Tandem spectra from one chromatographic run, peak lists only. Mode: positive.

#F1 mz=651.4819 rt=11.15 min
337.106 100
108.087 30
648.444 26
338.111 25
648.781 22
648.107 22
137.108 19
117.093 16
99.082 16
175.135 15
505.338 14
447.298 13
621.425 12
157.122 10
115.076 10
186.125 9
649.114 9
87.045 9
233.175 7
313.197 7
371.243 6
389.251 6
563.383 6
166.130 6
195.145 5
649.456 4
339.117 4
244.173 4
159.144 4
118.097 3
173.119 3
177.124 3
649.786 3
273.189 3
349.266 3
387.236 3

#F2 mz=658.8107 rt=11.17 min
438.292 100
409.272 100
447.295 85
467.312 73
380.250 69
496.330 68
438.792 56
505.338 56
467.813 56
389.252 54
525.351 47
409.769 44
117.092 37
525.854 36
563.380 36
351.228 34
621.423 32
313.197 31
175.133 31
371.244 30
380.753 30
554.374 30
157.106 29
157.121 27
496.835 26
331.214 24
429.288 23
342.220 23
233.178 22
448.299 21
351.730 17
466.302 17
487.335 16
342.727 16
641.437 16
437.286 16

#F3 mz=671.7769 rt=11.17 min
668.126 100
668.461 78
668.794 39
669.128 13
667.790 11
669.459 5
621.425 4
667.458 4
389.251 2
365.144 2
307.106 2
539.270 2
286.884 2
174.075 2
563.384 2
669.333 2
247.048 2
505.346 2
203.094 2
481.229 2
288.878 2
249.062 2
209.029 1
367.145 1
204.091 1
175.140 1
423.190 1
667.395 1
308.111 1
290.161 1
657.359 1
251.051 1
268.873 1
232.114 1

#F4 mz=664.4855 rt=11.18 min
467.311 100
409.269 97
438.290 96
447.294 95
496.333 76
438.791 57
621.423 56
389.252 56
505.338 53
496.838 51
563.380 51
117.093 47
380.243 46
467.812 42
175.134 38
313.200 37
351.229 33
554.376 29
525.858 28
157.104 28
409.770 28
371.239 28
525.353 28
380.750 27
554.877 25
448.296 25
506.344 22
186.124 21
390.261 21
342.227 21
497.337 20
583.402 20
400.264 19
408.258 18

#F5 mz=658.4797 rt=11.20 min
438.290 100
467.310 90
447.295 74
409.268 66
496.332 66
380.250 61
389.253 59
505.337 57
117.092 53
525.353 47
438.795 42
496.837 41
313.200 38
409.772 36
351.226 33
467.811 33
554.371 31
525.857 30
563.374 29
621.418 29
342.220 29
371.242 27
175.134 25
448.293 23
186.124 22
429.287 21
466.304 20
233.178 20
322.205 20
583.397 20
157.104 18
380.754 18
603.409 15
400.263 15
554.880 14
351.732 14

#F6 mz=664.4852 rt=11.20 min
438.290 100
447.297 95
505.339 89
467.311 83
409.268 81
621.419 78
438.793 75
563.377 75
389.256 72
380.247 71
525.350 57
496.329 52
409.769 51
448.301 46
496.835 43
117.092 42
554.376 39
467.809 36
371.246 35
313.198 30
583.393 28
174.071 28
380.747 26
497.340 25
115.077 25
203.094 25
429.283 24
232.113 23
331.209 23
410.274 23
157.105 23
661.453 22
175.133 22
186.127 22

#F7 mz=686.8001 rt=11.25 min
686.804 100
337.103 11
467.307 11
174.074 9
679.460 7
438.785 6
117.094 6

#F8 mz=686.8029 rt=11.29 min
686.803 100
117.090 5
447.294 5
505.335 5
337.107 4
409.272 4
313.202 4
621.420 4
389.255 4
563.384 3
679.468 3
438.294 3
467.314 3
408.262 3
203.093 2
681.483 2

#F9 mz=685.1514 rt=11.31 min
467.312 100
380.244 91
525.354 70
438.291 70
679.458 60
563.371 58
447.296 57
505.335 56
117.091 53
409.274 50
337.101 47
175.135 45
157.122 43
351.231 43
621.413 42
438.792 41
389.252 41
186.126 41
495.327 40
564.376 38
409.773 37
583.407 36
496.325 33
554.377 32
554.881 32
496.825 32
506.338 31
261.134 31
115.074 29
622.423 29
561.358 29

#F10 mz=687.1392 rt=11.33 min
687.138 100
409.269 4
380.249 4
621.424 4
679.465 4
467.310 4
389.251 4
447.295 3
505.335 3
438.290 3
563.378 3
186.123 2
525.351 2
371.245 2
408.266 2
117.092 2
351.231 2
313.198 2
409.769 2
380.746 2
685.432 2
467.815 2
503.319 2
496.328 2
677.452 1
438.789 1
496.832 1
554.380 1
175.135 1
203.091 1
400.271 1
621.385 1

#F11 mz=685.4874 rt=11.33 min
438.293 100
679.459 88
467.307 83
447.297 79
621.421 75
380.239 64
409.265 63
389.250 54
496.330 52
563.380 48
351.227 46
525.350 45
337.104 43
505.335 42
157.105 37
232.113 35
175.133 33
506.340 33
680.471 31
313.201 30
496.836 27
554.378 26
612.440 26
583.901 25
429.280 24
117.091 23
233.175 23
438.792 23
622.427 23
322.200 23
503.323 23
331.207 22
445.284 22

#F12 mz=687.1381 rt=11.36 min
687.139 100
409.271 5
467.312 4
438.288 4
679.464 4
505.339 3
621.420 3
496.330 3
380.250 3
389.251 3
563.380 3
496.833 3
467.816 3
447.295 3
117.092 3
525.352 2
438.792 2
186.123 2
331.209 2
351.227 2
525.859 2
680.456 1
380.745 1
157.122 1
99.082 1
437.283 1
564.379 1
466.301 1
495.319 1
365.151 1
390.258 1
409.771 1
313.198 1
215.146 1
503.327 1
487.328 1

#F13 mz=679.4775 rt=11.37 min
365.138 100
337.108 44
438.290 22
366.139 21
447.296 18
677.463 18
677.125 16
467.309 16
409.268 16
380.249 14
496.330 13
676.787 13
505.338 12
389.254 11
677.414 11
496.834 10
554.371 9
438.791 9
117.093 9
525.351 9
351.230 8
233.173 8
621.418 8
371.238 7
175.134 7
563.383 7
467.810 7
679.472 7
350.221 7
409.764 6
380.756 6
612.413 6
338.111 6
632.437 5
322.200 5
186.129 5

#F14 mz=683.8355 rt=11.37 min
380.248 100
438.292 89
366.139 73
447.295 69
679.461 69
467.311 68
409.268 65
337.108 65
505.338 62
389.254 55
525.353 53
680.471 51
563.380 50
175.135 49
496.835 48
621.419 48
467.809 46
438.793 45
365.139 45
448.299 44
496.329 43
342.225 41
186.127 38
331.208 35
351.230 35
338.107 33
409.770 33
203.092 32
117.092 32
622.421 31
526.355 31
367.144 30
554.879 29
506.339 28
380.750 27
115.077 26

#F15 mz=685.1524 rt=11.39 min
438.289 100
389.252 89
467.310 82
380.247 73
621.425 67
496.331 65
447.292 60
563.376 57
679.468 56
505.337 55
175.132 52
467.810 49
117.092 48
438.794 46
525.856 43
313.202 43
409.271 40
380.752 40
525.351 40
409.770 36
554.867 36
554.376 36
186.125 31
496.835 29
337.107 29
439.292 28
468.312 27
232.117 26
622.426 26
351.233 25
680.472 25
437.784 24
390.260 24

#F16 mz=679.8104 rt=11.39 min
365.137 100
337.105 55
438.292 38
366.142 35
409.269 32
467.311 31
447.294 30
389.253 28
496.331 25
467.813 20
117.092 18
380.248 17
438.788 16
175.135 16
505.338 16
563.381 15
338.112 14
525.351 13
554.376 12
380.754 11
496.833 11
621.422 11
313.199 11
677.116 10
409.765 10
186.124 10
157.103 10
676.791 9
677.452 9
439.291 9
351.230 9
612.415 8
554.878 8
583.388 8
503.320 7
215.148 7

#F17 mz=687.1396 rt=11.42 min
687.139 100
409.269 4
447.296 4
679.463 3
621.418 3
467.310 3
496.333 3
438.289 3
380.247 3
389.253 3
505.337 3
563.381 2
467.815 2
525.354 2
175.132 2
438.793 2
371.243 2
496.831 2
525.855 2
351.223 1
409.773 1
186.125 1
622.423 1
380.749 1
117.092 1
313.198 1
680.465 1
331.212 1
157.104 1
583.898 1
351.728 1
554.379 1
99.083 1

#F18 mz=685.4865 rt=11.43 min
409.269 100
438.290 100
447.295 89
505.338 78
621.415 72
467.314 71
496.330 68
679.464 64
380.249 63
563.378 58
389.250 55
467.813 54
117.091 51
409.769 42
351.227 42
496.833 41
525.355 41
438.790 39
554.372 37
157.103 35
680.464 29
380.746 27
525.854 27
622.423 27
371.242 27
583.394 26
468.316 26
429.285 25
487.328 25
554.878 24
215.145 24
331.210 23
564.380 23
175.134 23
244.164 22

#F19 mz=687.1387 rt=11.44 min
687.140 100
438.290 4
679.466 4
409.269 4
447.297 4
563.381 3
505.335 3
467.313 3
621.421 3
496.332 3
389.253 3
380.248 3
525.354 2
117.092 2
175.132 2
409.767 2
554.374 2
525.851 1
438.793 1
583.402 1
680.467 1
351.225 1
331.211 1
496.834 1
371.242 1
380.752 1
448.303 1
342.221 1
622.432 1
157.103 1
564.384 1
313.200 1
468.317 1
554.873 1
583.898 1
186.126 1

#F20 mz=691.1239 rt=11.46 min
687.474 100
687.808 81
688.141 40
687.138 14
688.478 12
688.815 4
686.812 3
174.072 2
679.463 2
621.419 2
563.375 2
505.332 2
689.148 2
687.590 2
249.063 2
365.149 1
655.356 1
307.098 1
597.315 1
425.190 1
209.033 1
688.901 1
687.915 1
290.159 1
539.280 1
115.075 1

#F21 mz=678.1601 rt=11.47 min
365.138 100
337.106 55
438.290 46
496.329 33
409.270 28
467.310 28
447.294 27
380.245 22
438.792 20
525.355 19
505.335 19
175.131 15
389.253 15
313.200 14
366.143 14
525.854 14
467.814 13
496.832 13
380.749 13
409.772 12
338.106 11
342.221 11
351.225 11
563.382 10
233.176 10
554.378 9
117.092 9
621.419 9
400.263 9
331.211 8
554.879 8
322.203 8
429.283 7
371.243 7
495.328 7
468.311 6

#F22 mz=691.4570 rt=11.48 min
687.806 100
688.140 71
688.476 31
687.471 17
688.812 10
679.467 8
621.421 7
687.138 6
447.300 5
563.383 5
174.073 4
232.118 4
365.147 3
367.151 3
505.334 3
249.037 3
597.317 3
539.274 3
209.031 3
307.106 3
389.254 3
564.383 3
481.244 3
99.077 3
233.113 3
423.183 3
309.091 2
204.090 2
579.301 2
655.364 2
656.362 2
689.122 2
686.807 2
483.232 2
688.350 2

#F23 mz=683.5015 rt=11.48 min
409.271 100
447.296 80
438.292 73
467.310 72
496.331 67
679.467 66
389.254 62
525.351 61
467.814 60
505.340 59
380.247 54
563.378 51
351.226 51
438.792 50
496.837 49
409.770 47
525.855 41
621.425 40
380.746 39
365.138 36
366.143 36
554.378 35
680.474 35
186.126 34
371.244 33
117.092 33
313.200 31
622.426 25
337.108 24
322.204 24
233.176 23
439.295 23
554.877 22
331.210 22
175.133 21
157.106 21

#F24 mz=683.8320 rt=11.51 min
438.288 100
505.337 91
409.269 88
467.312 83
621.420 80
447.295 70
389.253 69
496.330 69
525.353 68
679.464 64
380.245 64
467.811 63
563.377 58
351.228 50
496.833 49
438.792 47
554.378 43
380.747 43
313.198 37
117.092 35
331.212 34
680.473 34
409.768 33
351.727 27
366.139 27
497.336 26
371.245 25
583.390 25
157.103 25
612.414 25
186.123 25
429.285 24
175.132 24
233.176 23
525.860 23
641.437 23

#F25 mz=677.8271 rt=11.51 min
365.137 100
337.106 39
467.310 31
438.290 30
409.267 21
496.332 21
366.141 19
447.296 18
380.248 17
389.255 16
438.793 16
409.772 15
351.223 15
525.857 15
505.337 15
525.356 14
117.093 13
175.134 12
467.816 12
554.374 11
186.123 10
563.385 10
157.108 10
313.200 9
331.207 9
380.750 8
273.185 7
342.218 7
661.452 7
233.175 7
641.444 7
371.243 7
621.426 7
496.837 7
554.870 7
526.355 6

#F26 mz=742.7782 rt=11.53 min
687.137 100
686.804 74
687.474 72
687.809 29
688.143 13
687.407 4

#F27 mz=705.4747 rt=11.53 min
365.138 100
705.478 60
366.140 18
525.343 6
409.272 5
115.078 5
371.252 5
495.320 4

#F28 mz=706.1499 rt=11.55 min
365.137 100
706.150 78
366.136 15
505.338 9
203.098 6
554.393 5
409.275 5
496.326 5
409.766 4
686.811 4
351.220 4
525.355 4
467.318 4

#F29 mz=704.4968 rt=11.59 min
365.140 100
409.273 14
366.141 11
389.258 10
679.455 9
438.288 9
380.243 9
687.475 7
505.343 7
437.292 6
503.335 6
621.422 6
554.887 6
466.298 6
496.335 6
447.303 5
350.226 5
445.271 5
467.316 5

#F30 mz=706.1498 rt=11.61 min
706.148 100
365.139 40
366.139 8
438.298 6
621.418 5
409.265 5
467.306 4
554.380 4
679.449 4
505.341 4
447.296 4
117.091 3
371.240 3
379.239 3
380.750 2
389.257 2
380.247 2
331.210 2
496.335 2
115.074 2
409.762 2
408.254 2
641.927 2
313.205 2

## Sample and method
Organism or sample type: Homo sapiens
Instrument: maXis
Preparation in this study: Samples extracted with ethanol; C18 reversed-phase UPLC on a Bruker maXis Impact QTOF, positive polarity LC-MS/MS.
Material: skin swab
Method: C18 RP-UPLC maXis Impact positive mode
Clinical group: healthy late preterm infant
